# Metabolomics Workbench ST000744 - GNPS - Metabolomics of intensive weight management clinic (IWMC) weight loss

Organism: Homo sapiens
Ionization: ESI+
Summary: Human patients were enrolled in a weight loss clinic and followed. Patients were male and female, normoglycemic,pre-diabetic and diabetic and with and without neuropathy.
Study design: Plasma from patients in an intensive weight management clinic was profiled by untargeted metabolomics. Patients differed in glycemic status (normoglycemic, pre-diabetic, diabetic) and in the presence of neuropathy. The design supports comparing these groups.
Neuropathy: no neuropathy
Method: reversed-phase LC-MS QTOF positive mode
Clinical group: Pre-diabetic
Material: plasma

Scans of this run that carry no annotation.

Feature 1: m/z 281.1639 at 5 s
121.0263 (4), 122.0307 (4), 123.0331 (4), 149.0226 (59), 150.0264 (81), 151.0279 (100), 205.0827 (3), 206.0894 (7), 207.0907 (18), 281.1642 (28)

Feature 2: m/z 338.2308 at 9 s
59.0625 (100), 60.0647 (18), 60.0832 (14), 88.1124 (2), 130.8884 (3), 149.0217 (6), 219.0106 (2), 246.1822 (3), 256.9600 (5), 277.9448 (4), 279.0577 (3), 280.0918 (3), 303.2330 (3), 321.1935 (3), 321.2062 (2)

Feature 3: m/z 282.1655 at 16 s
59.0542 (3), 88.1097 (4), 123.0298 (3), 134.0886 (3), 149.0177 (33), 150.0218 (61), 151.0232 (100), 152.0261 (76), 161.9982 (5), 180.9724 (70), 181.0845 (3), 198.9845 (2), 206.0835 (6), 207.0881 (12), 208.0902 (19), 221.9960 (9), 240.9790 (3), 241.0286 (3), 247.1129 (7), 265.1075 (2), 265.1561 (13), 265.2096 (3)

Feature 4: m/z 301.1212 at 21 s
167.0685 (2), 182.0908 (3), 183.0852 (3), 184.0991 (3), 197.0678 (3), 198.0740 (3), 199.1170 (5), 210.0840 (5), 211.0788 (6), 212.0887 (9), 213.0944 (2), 225.0580 (3), 226.0665 (2), 227.0746 (6), 227.1112 (23), 238.0785 (2), 239.0736 (3), 240.0815 (11), 241.0904 (8), 255.1052 (100), 257.1199 (4), 283.0997 (15)

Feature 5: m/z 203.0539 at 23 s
104.9926 (4), 120.9661 (100), 203.0532 (17)

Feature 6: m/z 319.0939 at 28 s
94.9299 (3), 112.8953 (1), 122.9241 (1), 136.9401 (17), 138.9380 (29), 160.9013 (1), 176.8767 (2), 218.9439 (7), 220.9002 (1), 220.9417 (15), 221.0285 (1), 234.9184 (2), 236.9162 (9), 237.0938 (1), 274.9123 (6), 301.1507 (1), 319.0981 (100)

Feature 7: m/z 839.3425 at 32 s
425.1371 (53), 453.1680 (100), 839.3434 (13)

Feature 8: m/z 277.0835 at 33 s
81.0685 (1), 96.9281 (1), 98.9724 (1), 112.8962 (13), 133.0621 (1), 135.1161 (2), 149.0234 (1), 149.0322 (1), 156.9301 (3), 157.0219 (2), 157.0472 (3), 216.9946 (1), 217.0455 (1), 217.1089 (1), 221.1140 (1), 224.2110 (1), 231.1023 (1), 235.1698 (2), 242.2197 (1), 259.1737 (2), 260.1653 (1), 277.0863 (100)

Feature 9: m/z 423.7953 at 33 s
91.0551 (18), 138.9346 (4), 326.1465 (20), 341.1581 (7), 347.0264 (100), 371.2501 (7), 407.2904 (15), 407.3402 (22)

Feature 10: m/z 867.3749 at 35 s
451.7300 (3), 453.1670 (100), 454.0569 (3), 454.3956 (3), 454.8831 (16), 867.3719 (13)

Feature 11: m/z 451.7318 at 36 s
223.1454 (16), 353.0875 (40), 354.0794 (100), 371.2968 (31), 399.2949 (21), 405.3249 (21), 415.3075 (16), 416.3180 (33), 417.2955 (43), 417.3172 (33), 433.3319 (66), 435.3144 (89)

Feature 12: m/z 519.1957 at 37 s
437.1942 (100), 459.1782 (3), 519.1969 (16)

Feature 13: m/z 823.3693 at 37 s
409.1624 (28), 437.1945 (100), 453.1676 (6), 823.3653 (37)

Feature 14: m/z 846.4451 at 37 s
119.0855 (13), 135.0800 (5), 281.1386 (11), 295.1172 (3), 397.2011 (4), 415.2110 (100), 432.2373 (57), 846.4426 (23)

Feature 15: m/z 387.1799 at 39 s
69.0347 (3), 77.0389 (2), 79.0554 (2), 83.0506 (3), 93.0708 (4), 105.0707 (100), 119.0502 (4), 121.0648 (19), 129.0520 (2), 133.0648 (4), 147.0661 (4), 159.1165 (2), 175.0157 (33), 181.0240 (2), 201.1281 (3), 227.0471 (4), 231.0784 (6), 267.1235 (9), 275.0708 (8), 281.0966 (3), 331.1325 (93), 369.2103 (3)

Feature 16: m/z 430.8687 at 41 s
105.0704 (5), 119.0863 (10), 120.0895 (5), 129.0537 (4), 133.0643 (100), 135.0795 (5), 151.0749 (7), 177.1232 (3), 263.1318 (4), 264.1295 (4), 279.1226 (22), 280.1208 (3), 281.1346 (3), 297.1334 (90), 297.2130 (3), 377.2875 (4), 395.2921 (24), 396.1985 (7), 413.2159 (3), 413.3097 (11), 414.1991 (21), 415.2151 (17)

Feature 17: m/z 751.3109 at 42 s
337.1038 (13), 437.1940 (100), 453.1646 (11), 751.3111 (18)

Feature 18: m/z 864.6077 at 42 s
415.2050 (36), 415.2278 (11), 416.2074 (12), 416.2222 (19), 417.2182 (18), 432.2325 (22), 433.2340 (8), 434.2355 (9), 437.2022 (9), 449.2143 (9), 449.2541 (8), 450.1477 (7), 450.1699 (10), 450.2013 (7), 450.2596 (14), 451.1569 (27), 451.2039 (13), 453.1662 (100), 454.1667 (11), 767.5197 (9), 805.0063 (9), 847.6194 (8)

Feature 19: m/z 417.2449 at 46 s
91.0552 (2), 107.0858 (3), 108.0895 (2), 119.0857 (100), 120.0889 (67), 121.0923 (19), 133.0642 (4), 134.0679 (2), 135.0798 (14), 136.0833 (9), 137.0860 (4), 281.1389 (2), 282.1421 (4), 283.1459 (6), 297.1247 (2), 399.2072 (4)

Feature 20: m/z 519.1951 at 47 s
416.2159 (4), 437.1948 (100), 459.1776 (17), 502.2883 (3), 519.1964 (25)

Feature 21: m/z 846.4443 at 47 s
119.0858 (9), 135.0803 (3), 281.1392 (7), 415.2125 (100), 432.2397 (33), 846.4460 (18)

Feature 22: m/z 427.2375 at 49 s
59.0629 (18), 185.1199 (1), 344.9791 (1), 363.3239 (1), 373.3239 (1), 391.3212 (1), 409.3197 (1), 409.3425 (1), 427.2363 (100)

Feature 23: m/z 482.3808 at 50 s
183.1733 (4), 223.1689 (4), 279.2295 (9), 291.2305 (6), 303.2327 (3), 303.2783 (3), 305.2480 (4), 315.2292 (5), 317.2481 (3), 345.2836 (3), 383.3394 (3), 387.3264 (11), 393.3206 (4), 401.3431 (27), 405.3367 (5), 411.3295 (36), 419.3604 (9), 422.2269 (9), 429.3381 (78), 447.3492 (97), 465.3580 (100), 482.3786 (48)

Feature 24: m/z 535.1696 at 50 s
437.1978 (11), 453.1698 (100), 475.1502 (19), 535.1693 (32)

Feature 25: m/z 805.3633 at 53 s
391.1753 (13), 407.1822 (3), 437.1927 (100), 805.3721 (43)

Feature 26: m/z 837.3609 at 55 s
423.1589 (62), 437.2002 (4), 438.2021 (3), 439.2003 (2), 453.1687 (100), 495.2145 (5), 837.3649 (35)

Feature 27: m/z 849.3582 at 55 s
435.1587 (100), 437.1960 (15), 453.1685 (31)

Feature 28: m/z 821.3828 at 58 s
407.1341 (3), 407.1838 (73), 423.1611 (15), 437.1935 (100), 453.1696 (50), 479.2375 (11), 543.1533 (3), 821.3845 (67)

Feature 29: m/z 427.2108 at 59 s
59.0628 (100), 88.1143 (7), 89.0599 (9), 119.0841 (60), 120.0905 (6), 133.0655 (7), 159.1146 (5), 265.2203 (6), 344.9837 (12), 363.3259 (14), 367.2561 (6), 385.1864 (6), 391.2589 (7), 391.3223 (45), 391.3583 (13), 392.2915 (5), 395.1994 (5), 409.3035 (5), 409.3247 (9), 409.3476 (11), 410.1981 (6), 410.3191 (57)

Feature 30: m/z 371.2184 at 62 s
59.0627 (100), 119.0854 (4), 129.0532 (3), 133.0646 (2), 151.0719 (2), 157.1012 (3), 175.0145 (5), 175.0968 (2), 185.1333 (6), 219.1369 (3), 221.1502 (3), 259.1966 (2), 268.2644 (9), 315.1330 (3), 315.1474 (2), 353.2209 (3), 353.2448 (3), 354.1805 (2), 354.2748 (3)
